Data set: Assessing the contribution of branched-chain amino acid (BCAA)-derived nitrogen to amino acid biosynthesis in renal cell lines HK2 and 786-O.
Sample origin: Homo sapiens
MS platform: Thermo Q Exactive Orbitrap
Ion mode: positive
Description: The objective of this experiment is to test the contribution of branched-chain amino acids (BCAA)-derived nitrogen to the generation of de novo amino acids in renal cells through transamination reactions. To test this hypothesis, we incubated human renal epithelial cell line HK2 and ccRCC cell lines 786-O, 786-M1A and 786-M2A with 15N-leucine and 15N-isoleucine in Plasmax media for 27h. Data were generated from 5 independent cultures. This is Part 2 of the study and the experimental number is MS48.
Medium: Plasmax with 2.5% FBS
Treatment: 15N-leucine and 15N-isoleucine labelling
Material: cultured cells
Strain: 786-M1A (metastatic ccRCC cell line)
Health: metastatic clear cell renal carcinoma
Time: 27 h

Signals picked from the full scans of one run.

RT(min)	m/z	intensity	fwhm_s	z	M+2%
2.61	496.338	6.4e5	6	-	-
2.61	316.283	5.8e5	9	1	-
2.61	267.144	5.6e5	6	-	-
2.61	225.133	5.6e5	6	-	-
2.61	282.278	5.4e5	7	-	-
2.61	134.081	5.0e5	6	-	-
2.61	166.097	4.2e5	11	-	-
2.61	302.304	4.2e5	6	-	-
2.61	262.143	4.0e5	9	-	-
2.61	354.284	3.7e5	52	-	-
2.61	256.165	3.5e5	11	-	-
2.61	260.127	3.5e5	6	-	-
2.61	190.053	3.3e5	5	-	-
2.61	127.086	3.2e5	11	-	-
2.61	240.170	3.1e5	11	-	-
2.61	190.089	2.8e5	5	-	-
2.61	522.353	2.6e5	10	-	-
2.61	193.133	2.5e5	15	-	-
2.61	446.258	2.2e5	5	-	-
2.61	183.101	2.1e5	7	-	-
2.61	480.307	2.1e5	5	-	-
2.61	453.342	2.0e5	5	-	-
2.61	180.101	1.9e5	18	-	-
2.61	502.291	1.9e5	10	-	-
2.61	128.107	1.8e5	58	-	-
2.61	399.212	1.8e5	6	-	-
2.61	466.328	1.6e5	8	-	-
2.61	496.419	1.6e5	59	-	-
2.61	231.123	1.6e5	6	-	-
2.61	524.370	1.5e5	6	-	-
2.61	143.081	1.4e5	32	-	-
2.61	270.180	1.4e5	13	-	-
2.61	283.164	1.3e5	28	-	-
2.61	212.164	1.2e5	9	-	-
2.61	227.175	1.2e5	6	-	-
2.61	482.323	1.1e5	6	-	-
2.61	527.433	9.6e4	42	-	-
2.63	358.206	1.1e6	5	-	-
2.63	306.180	1.1e6	5	-	-
2.63	435.131	9.5e5	5	1	-
2.63	215.138	8.2e5	5	-	-
2.63	302.146	8.0e5	6	-	-
2.63	275.109	6.6e5	4	-	-
2.63	247.166	6.0e5	6	-	-
2.63	402.232	5.9e5	5	-	-
2.63	280.164	5.2e5	6	-	-
2.63	202.179	4.9e5	6	-	-
2.63	192.068	4.8e5	5	-	-
2.63	228.122	4.7e5	6	-	-
2.63	318.299	4.3e5	6	-	-
2.63	284.133	4.1e5	5	-	-
2.63	297.153	4.0e5	5	-	-
2.63	122.096	3.9e5	9	-	-
2.63	116.052	3.3e5	4	-	-
2.63	334.294	3.2e5	6	-	-
2.63	462.341	3.2e5	5	-	-
2.63	270.086	2.9e5	5	-	-
2.63	372.185	2.8e5	6	-	-
2.63	252.158	2.6e5	7	-	-
2.63	214.252	2.5e5	5	-	-
2.63	226.179	2.4e5	6	-	-
2.63	416.335	2.3e5	6	-	-
2.63	237.123	2.3e5	8	-	-
2.63	96.044	2.2e5	5	-	-
2.63	267.106	2.2e5	5	-	-
2.63	365.276	1.9e5	6	-	-
2.63	235.117	1.9e5	7	-	-
2.63	225.123	1.9e5	8	-	-
2.63	155.117	1.9e5	9	-	-
2.63	504.263	1.8e5	5	-	-
2.63	416.211	1.8e5	7	-	-
2.63	291.100	1.8e5	5	-	-
2.63	97.039	1.6e5	23	-	-
2.63	491.359	1.5e5	6	-	-
2.63	289.088	1.5e5	5	-	-
2.63	268.262	1.3e5	6	-	-
2.63	212.127	1.3e5	10	-	-
2.63	228.054	1.2e5	5	-	-
2.63	200.127	1.1e5	13	-	-
2.63	240.135	1.1e5	8	-	-
2.63	157.097	1.0e5	6	-	-
2.63	140.106	8.5e4	13	-	-
2.65	167.092	1.0e6	6	-	-
2.65	299.092	9.3e5	5	-	-
2.65	231.083	6.6e5	4	-	-
2.65	176.037	6.6e5	5	-	-
2.65	260.185	6.2e5	6	-	-
2.65	242.117	6.0e5	5	-	-
2.65	203.048	5.6e5	5	-	-
2.65	244.263	5.2e5	5	-	-
2.65	125.071	5.0e5	10	-	-
2.65	170.117	5.0e5	6	-	-
2.65	181.107	4.9e5	5	-	-
2.65	196.063	4.8e5	5	-	-
2.65	270.314	4.3e5	15	-	-
2.65	340.356	4.1e5	6	-	-
2.65	122.090	3.9e5	6	-	-
2.65	217.154	3.6e5	6	-	-
2.65	170.092	3.5e5	6	-	-
2.65	147.076	3.4e5	5	-	-
2.65	297.079	3.4e5	5	-	-
2.65	191.091	3.2e5	8	-	-
2.65	163.096	3.1e5	5	-	-
2.65	131.016	3.0e5	5	-	-
2.65	259.103	2.9e5	5	-	-
2.65	245.062	2.8e5	5	-	-
2.65	144.065	2.8e5	6	-	-
2.65	198.112	2.8e5	8	-	-
2.65	226.122	2.7e5	5	-	-
2.65	248.104	2.6e5	5	-	-
2.65	142.122	2.5e5	122	-	-
2.65	231.169	2.5e5	6	-	-
2.65	186.094	2.4e5	6	-	-
2.65	188.127	2.3e5	5	-	-
2.65	257.098	2.1e5	6	-	-
2.65	165.113	2.0e5	22	-	-
2.65	258.169	1.8e5	6	-	-
2.65	302.195	1.8e5	5	-	-
2.65	139.091	1.7e5	6	-	-
2.65	210.079	1.7e5	4	-	-
2.65	100.080	1.6e5	6	-	-
2.65	116.070	1.6e5	14	-	-
2.65	138.066	1.6e5	54	-	-
2.65	460.237	1.6e5	6	-	-
2.65	140.070	1.6e5	6	-	-
2.65	154.086	1.6e5	10	-	-
2.65	286.309	1.5e5	10	-	-
2.65	300.164	1.4e5	4	-	-
2.65	227.102	1.4e5	44	-	-
2.65	186.112	1.3e5	10	-	-
2.65	338.265	1.2e5	56	-	-
2.65	272.184	1.2e5	5	-	-
2.65	197.153	9.8e4	55	-	-
2.67	213.073	1.1e6	8	-	-
2.67	271.074	1.0e6	8	-	-
2.67	226.128	6.3e5	6	-	-
2.67	86.060	4.9e5	46	-	-
2.67	240.107	3.4e5	5	-	-
2.67	168.065	3.3e5	6	-	-
2.67	304.211	3.1e5	12	-	-
2.67	250.092	2.5e5	6	-	-
2.67	139.050	2.2e5	14	-	-
2.67	231.072	2.1e5	5	-	-
2.67	150.054	1.8e5	6	-	-
2.67	82.052	1.6e5	128	-	-
2.67	156.101	1.6e5	19	-	-
2.67	440.147	1.5e5	6	-	-
2.67	188.091	1.3e5	5	-	-
2.67	144.138	1.2e5	11	-	-
2.67	203.088	1.1e5	6	-	-
2.67	380.255	1.1e5	5	-	-
2.67	227.138	8.9e4	11	-	-
2.69	98.984	5.9e5	21	-	-
2.69	203.138	5.5e5	13	-	-
2.69	216.066	4.7e5	30	-	-
2.69	172.096	3.5e5	45	-	-
2.69	250.050	3.3e5	21	-	-
2.69	269.052	3.2e5	8	-	-
2.69	214.081	1.8e5	8	-	-
2.69	128.070	1.4e5	55	-	-
2.69	275.102	1.1e5	12	-	-
2.69	203.102	9.8e4	5	-	-
2.71	158.081	1.9e5	18	-	-
2.71	187.096	1.4e5	10	-	-
2.71	126.066	1.1e5	5	-	-
2.73	199.180	1.1e5	48	-	-
2.73	369.350	9.7e4	8	-	-
2.73	212.084	9.7e4	8	-	-
2.75	252.108	1.7e5	8	-	-
2.75	212.105	8.5e4	8	-	-
2.77	146.165	8.5e5	44	1	-
2.80	190.049	1.4e5	13	-	-
2.80	123.040	8.7e4	13	-	-
2.82	220.151	4.0e5	13	-	-
2.82	246.113	3.5e5	17	-	-
2.82	176.091	1.7e5	63	-	-
2.82	242.111	1.5e5	6	-	-
2.82	220.138	1.5e5	10	-	-
2.82	220.079	1.4e5	15	-	-
2.82	174.112	1.4e5	18	-	-
2.82	160.096	1.4e5	31	-	-
2.82	86.096	1.2e5	10	-	-
2.82	325.093	1.0e5	15	-	-
2.82	220.074	9.3e4	13	-	-
2.82	242.138	9.3e4	9	-	-
2.82	88.021	8.8e4	14	-	-
2.84	150.112	3.9e5	23	-	-
2.84	98.023	1.1e5	9	-	-
2.84	406.202	8.9e4	17	-	-
2.86	191.048	1.1e6	17	1	-
2.86	258.073	5.1e5	18	-	-
2.86	90.055	2.2e5	9	-	-
2.86	232.138	2.0e5	10	-	-
2.86	323.180	1.5e5	19	-	-
2.86	435.175	1.3e5	9	-	-
2.86	243.096	1.1e5	17	-	-
2.86	345.076	1.1e5	12	-	-
2.86	250.118	8.7e4	39	-	-
2.86	244.117	8.4e4	25	-	-
2.88	184.096	9.5e5	17	-	-
